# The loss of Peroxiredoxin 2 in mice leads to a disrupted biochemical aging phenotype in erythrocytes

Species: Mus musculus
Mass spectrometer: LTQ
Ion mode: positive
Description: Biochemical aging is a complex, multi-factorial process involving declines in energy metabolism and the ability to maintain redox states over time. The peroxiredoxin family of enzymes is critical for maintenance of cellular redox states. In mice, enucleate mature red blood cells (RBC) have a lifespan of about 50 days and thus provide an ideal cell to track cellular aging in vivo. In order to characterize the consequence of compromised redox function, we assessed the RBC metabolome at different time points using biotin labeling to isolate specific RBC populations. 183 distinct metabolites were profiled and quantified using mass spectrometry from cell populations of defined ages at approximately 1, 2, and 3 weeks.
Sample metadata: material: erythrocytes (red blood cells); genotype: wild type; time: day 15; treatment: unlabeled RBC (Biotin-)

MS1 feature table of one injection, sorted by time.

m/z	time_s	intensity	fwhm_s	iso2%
120.1	40	5.1e4	3	-
225.2	40	3.4e4	3	-
312.9	40	2.7e4	7	-
228.1	40	2.4e4	3	-
251.1	40	1.7e4	5	-
267.0	40	1.5e4	3	-
212.2	40	9.4e3	5	-
204.2	41	6.0e4	4	-
471.6	41	2.9e4	4	-
360.0	41	1.9e4	3	-
130.3	41	1.8e4	8	-
307.0	41	1.4e4	2	-
372.2	41	1.1e4	2	-
334.8	41	1.0e4	2	-
188.0	41	5.7e4	2	-
338.1	41	5.1e4	2	-
173.1	41	3.7e4	10	-
291.1	41	7.0e3	3	-
268.1	42	5.6e4	3	13
374.0	42	5.2e4	2	-
220.0	42	4.9e4	3	-
355.3	42	3.1e4	2	-
193.2	42	2.9e4	2	-
200.2	42	1.6e4	4	-
187.1	42	4.0e4	4	-
248.1	42	2.3e4	2	-
221.1	42	2.0e4	3	-
235.2	42	1.1e4	3	-
247.2	42	9.7e3	4	-
428.1	42	6.1e3	2	-
278.2	42	1.8e4	5	-
345.8	43	1.0e4	2	-
283.1	43	9.5e3	15	-
276.2	43	9.5e3	2	-
383.3	43	1.5e4	2	-
447.0	43	7.9e3	3	-
249.1	43	7.6e3	8	-
261.2	43	7.2e3	5	-
371.1	44	1.3e4	17	-
454.9	44	3.3e4	3	-
138.1	44	2.6e4	2	-
272.1	45	2.4e4	3	-
323.2	45	1.6e4	3	-
284.2	45	7.2e3	6	-
374.2	45	5.3e4	3	-
379.3	45	1.8e4	3	11
373.2	45	1.7e4	4	-
453.8	45	1.2e4	3	-
472.0	45	7.1e3	3	-
162.1	45	4.1e4	2	-
303.0	45	8.4e3	3	-
336.8	45	6.7e3	3	-
310.0	46	3.8e4	4	-
509.8	46	9.4e3	2	10
244.1	46	3.7e4	2	-
370.3	46	1.2e4	8	-
214.2	46	9.8e3	9	-
344.8	47	2.7e4	3	-
263.1	47	7.8e3	5	-
401.4	47	6.4e3	6	-
553.1	47	6.1e3	3	-
268.1	48	2.7e4	3	-
252.1	48	2.6e4	3	-
184.1	48	2.3e4	3	-
686.1	48	2.1e4	2	-
144.1	48	1.8e4	3	-
311.1	48	7.5e3	6	-
413.2	48	7.0e3	2	-
369.3	48	3.2e4	8	-
688.1	48	9.3e3	3	-
556.7	48	7.4e3	2	13
345.2	48	1.1e4	3	-
246.1	49	4.5e4	5	-
296.1	49	1.5e4	4	-
346.1	49	1.2e4	3	-
238.2	49	6.5e3	2	-
175.1	50	1.7e4	4	-
335.0	50	3.4e4	3	-
430.9	50	2.3e4	3	17
271.1	50	9.5e3	24	-
269.1	51	2.2e4	3	-
308.9	51	1.8e4	3	-
291.9	51	2.4e4	3	-
314.1	51	1.1e4	4	-
330.0	52	9.7e3	14	-
226.1	52	1.2e4	10	-
336.1	53	1.6e4	3	-
177.1	53	9.2e3	3	-
578.0	53	7.2e3	3	-
278.1	54	5.4e4	3	-
245.1	54	1.3e4	3	-
248.1	55	2.2e4	2	-
249.1	56	1.4e4	3	-
419.0	56	1.0e4	11	-
276.1	56	7.7e3	3	-
329.3	56	6.7e3	12	-
274.2	57	8.3e3	2	-
411.4	57	6.7e3	5	-
277.1	58	1.5e4	2	-
231.1	58	2.1e4	2	-
216.3	58	1.0e4	3	-
429.1	59	6.9e3	5	-
162.1	60	1.8e4	2	-
224.1	60	1.5e4	3	-
240.1	60	6.7e3	4	-
527.9	60	6.1e3	7	-
484.3	60	3.4e4	3	-
133.1	60	2.8e4	2	-
411.1	60	8.8e3	5	-
244.1	61	8.3e3	3	-
130.1	62	1.7e4	2	-
409.2	63	8.2e3	2	-
392.1	63	7.3e3	4	-
407.2	63	2.4e4	2	-
178.1	63	1.3e4	12	-
428.0	64	3.7e4	11	-
394.4	64	2.6e4	3	-
526.9	64	2.5e4	10	-
484.3	64	1.4e4	2	-
391.0	64	1.3e4	29	-
242.3	64	6.7e3	15	-
535.2	65	1.9e4	2	15
452.1	65	7.4e3	2	-
338.1	65	5.1e4	2	-
563.8	65	3.8e4	2	12
230.0	65	3.0e4	2	-
192.1	65	2.4e4	2	-
256.2	65	1.9e4	2	-
353.6	65	8.4e3	3	-
355.9	65	8.0e3	2	-
277.3	65	7.0e3	3	-
368.1	65	6.2e3	3	-
357.0	66	1.8e4	2	-
158.2	66	1.5e4	2	-
208.0	66	1.2e4	3	-
318.1	66	9.3e3	3	-
237.0	66	7.9e3	2	-
424.1	66	6.2e3	3	-
694.8	66	2.6e4	2	-
124.1	66	2.0e4	16	-
370.2	66	1.1e4	2	-
246.1	66	8.5e3	2	-
219.2	66	8.3e3	5	-
447.0	66	6.6e3	3	-
359.0	66	6.4e3	2	-
247.1	67	2.3e4	2	-
279.9	67	2.3e4	2	-
299.1	67	8.9e3	21	-
239.1	67	8.8e3	2	-
267.1	67	8.8e3	3	-
235.9	67	8.8e3	2	-
616.5	67	7.4e3	1	-
221.9	67	2.3e4	3	-
570.9	67	1.4e4	1	-
212.1	67	1.2e4	4	-
108.2	67	8.3e3	2	-
281.2	67	7.9e3	2	-
252.1	67	6.1e3	5	-
546.9	67	3.2e4	3	-
243.1	67	1.5e4	5	-
336.7	67	1.1e4	3	-
240.1	67	7.9e3	2	-
321.0	67	7.3e3	4	-
495.1	67	6.5e3	3	-
175.1	68	3.8e4	2	-
213.0	68	2.8e4	3	-
287.1	68	1.7e4	3	-
484.4	68	1.7e4	2	-
579.5	68	1.3e4	3	-
302.2	68	1.1e4	2	-
142.3	68	1.0e4	3	-
333.0	68	1.0e4	2	-
314.1	68	1.0e4	2	-
360.0	68	9.1e3	2	-
542.9	68	6.3e3	2	-
304.1	68	4.3e4	2	-
303.1	68	2.9e4	3	-
255.1	68	1.9e4	2	-
191.1	68	1.8e4	2	-
301.0	68	1.0e4	3	-
266.0	68	7.4e3	3	-
365.1	69	1.2e4	2	-
284.2	69	8.8e3	2	-
229.3	69	5.6e4	2	-
290.1	69	1.5e4	5	-
923.7	69	2.2e4	1	-
251.1	70	1.6e4	4	-
668.0	70	1.0e4	3	-
392.9	70	7.1e3	2	-
346.1	70	6.6e3	5	-
292.1	70	5.8e4	2	7
655.9	70	1.2e4	2	-
443.0	70	7.3e3	4	-
443.6	71	4.1e4	2	-
273.0	71	2.4e4	2	-
330.0	71	2.0e4	5	-
259.0	71	1.5e4	2	-
412.0	71	9.1e3	8	-
289.1	71	1.7e4	3	-
223.9	72	1.9e4	5	-
159.1	72	1.7e4	22	-
120.3	72	8.5e3	5	-
364.0	72	1.3e4	5	-
211.0	72	1.1e4	11	-
134.2	72	8.6e3	9	-
428.1	73	1.9e4	7	-
743.9	73	1.5e4	4	-
215.1	73	1.4e4	10	-
216.2	73	1.1e4	11	-
349.0	74	2.7e4	3	-
686.0	74	9.6e3	2	-
762.6	74	6.2e3	3	-
111.1	74	8.2e3	10	-
404.1	75	1.9e4	2	-
337.0	75	6.0e3	6	-
248.2	75	5.6e4	2	8
209.9	76	5.0e4	7	-
247.1	76	1.6e4	4	-
193.1	76	1.2e4	10	-
307.4	76	8.2e3	3	-
244.1	76	7.1e3	3	-
205.1	76	2.9e4	11	-
209.2	76	1.4e4	10	-
122.3	76	9.6e3	8	-
354.2	76	7.9e3	5	-
121.1	76	2.5e4	4	-
344.1	76	2.3e4	2	16
160.1	76	1.1e4	12	-
291.1	76	9.6e3	4	-
192.1	76	8.8e3	12	-
239.1	77	7.6e3	12	-
366.1	77	7.1e3	3	-
245.1	77	6.8e3	10	-
276.1	77	3.5e4	2	-
138.3	78	4.9e4	3	-
145.1	78	3.1e4	4	-
115.2	78	1.9e4	20	-
206.1	78	1.4e4	10	-
233.3	78	1.2e4	9	-
191.1	78	1.2e4	6	-
242.2	78	1.1e4	6	-
237.9	78	8.6e3	3	-
336.5	78	8.3e3	4	-
261.1	78	6.4e3	3	-
297.2	78	6.3e3	4	-
410.1	78	6.0e3	5	-
290.1	78	3.9e4	2	-
235.0	78	2.1e4	3	-
470.1	78	1.8e4	3	13
213.1	78	1.7e4	3	-
237.1	78	1.4e4	3	-
556.1	78	8.9e3	3	-
266.1	78	7.6e3	2	-
146.2	79	1.4e4	9	-
259.0	79	1.2e4	2	-
518.9	79	6.7e3	2	-
248.2	79	2.9e4	2	-
148.1	79	1.9e4	11	-
274.1	79	9.7e3	3	-
194.0	80	1.5e4	9	-
162.1	80	1.2e4	9	-
198.0	80	4.4e4	10	-
385.2	80	1.8e4	3	-
292.0	80	3.3e4	2	-
424.1	80	2.6e4	3	26
127.2	80	1.8e4	13	-
262.1	80	1.7e4	2	-
128.2	80	8.8e3	12	-
316.5	80	6.0e3	4	-
798.7	81	3.0e4	2	-
370.4	81	2.8e4	3	-
391.0	81	2.8e4	8	-
365.9	81	2.1e4	1	-
355.1	81	2.0e4	1	-
579.7	81	1.8e4	2	-
336.3	81	1.7e4	2	-
400.8	81	1.7e4	2	-
333.4	81	1.3e4	4	-
246.1	81	1.2e4	10	-
635.1	81	1.1e4	1	-
505.2	81	1.0e4	3	-
334.7	81	1.0e4	1	-
651.0	81	8.8e3	3	-
374.1	81	7.7e3	2	-
298.6	81	7.7e3	2	-
409.6	81	7.0e3	2	-
336.8	81	2.6e4	2	-
400.0	81	1.9e4	2	-
326.2	81	1.9e4	2	-
333.7	81	1.9e4	2	-
672.3	81	1.7e4	2	-
797.6	81	1.5e4	2	-
706.6	81	1.4e4	3	-
335.9	81	1.2e4	3	-
632.1	81	1.0e4	2	-
429.2	81	9.0e3	2	-
413.2	81	8.5e3	3	-
240.1	81	7.2e3	9	-
667.4	81	6.8e3	2	-
669.2	81	6.0e3	1	-
320.0	81	1.6e4	2	-
666.0	81	1.6e4	2	-
315.1	81	8.3e3	4	-
580.1	81	7.9e3	3	-
401.4	81	7.8e3	3	-
494.2	81	7.3e3	2	-
347.2	81	7.1e3	4	-
311.2	81	7.0e3	3	-
413.8	81	6.6e3	3	-
491.9	81	6.6e3	3	-
348.3	81	6.3e3	2	-
359.2	82	1.2e4	3	-
314.1	82	9.2e3	8	-
200.1	82	1.3e4	20	-
266.1	82	7.6e3	3	-
241.1	83	3.2e4	17	-
280.1	83	1.4e4	3	-
248.1	83	7.5e3	3	-
344.2	83	6.0e3	3	-
410.6	83	6.9e3	6	-
262.1	84	3.0e4	3	-
388.0	84	1.4e4	2	-
775.2	84	1.1e4	2	-
388.9	84	9.4e3	2	-
164.0	84	3.7e4	8	-
394.5	84	3.5e4	7	-
238.1	84	2.9e4	2	-
232.0	85	1.2e4	7	-
192.1	85	9.7e3	7	-
328.2	85	9.1e3	5	-
222.0	85	7.6e3	8	-
572.2	85	6.9e3	1	-
100.2	85	1.8e4	20	-
226.1	85	1.0e4	7	-
366.1	85	9.9e3	2	-
259.2	85	6.7e3	9	-
322.1	86	5.0e4	2	-
142.2	86	7.6e3	21	-
527.0	86	6.1e3	8	-
354.2	87	1.7e4	7	-
268.1	87	1.5e4	2	-
158.2	87	1.1e4	20	-
365.1	87	1.2e4	3	-
166.1	88	3.9e4	22	-
121.1	88	3.5e4	8	-
409.1	88	9.8e3	2	-
134.2	88	9.7e3	7	-
260.0	88	9.5e3	4	-
329.2	88	9.4e3	3	-
191.1	88	8.7e3	9	-
204.1	88	1.7e4	8	-
162.1	88	1.4e4	8	-
177.1	88	2.6e4	2	-
211.0	89	1.1e4	9	-
383.4	89	6.1e3	5	-
285.1	90	1.3e4	5	-
366.2	90	9.2e3	3	-
330.9	90	7.2e3	11	-
157.1	90	3.6e4	3	-
367.9	90	1.4e4	2	-
301.1	90	1.1e4	3	-
589.1	90	9.2e3	4	-
410.4	90	8.6e3	3	-
322.1	90	8.3e3	4	-
267.2	91	2.0e4	3	-
291.0	91	1.2e4	2	-
286.1	91	9.6e3	9	-
589.8	91	8.1e3	2	-
387.1	91	7.7e3	3	-
398.2	91	6.9e3	4	-
607.0	91	6.3e3	2	-
471.2	91	6.1e3	2	-
266.0	91	2.3e4	2	-
283.2	91	1.1e4	8	-
350.9	91	1.0e4	3	-
447.0	91	9.9e3	3	-
371.0	91	9.2e3	2	-
419.0	91	8.8e3	2	-
321.1	91	6.6e3	3	-
336.2	92	2.6e4	1	-
116.2	92	1.1e4	20	-
216.4	92	1.3e4	6	-
375.2	92	6.7e3	2	-
394.4	93	2.1e4	6	-
125.2	93	9.9e3	20	-
259.9	93	7.8e3	2	-
120.2	93	6.9e3	18	-
261.1	93	6.3e3	3	-
259.2	94	7.2e3	4	-
466.1	94	1.7e4	4	13
411.1	95	1.1e4	6	-
238.1	95	6.4e3	10	-
204.1	96	2.3e4	19	-
411.8	96	7.2e3	4	-
226.1	97	1.1e4	5	-
323.2	98	2.8e4	2	-
645.1	98	2.0e4	1	13
336.9	98	3.3e4	2	-
302.1	98	1.0e4	3	-
410.7	98	9.7e3	4	-
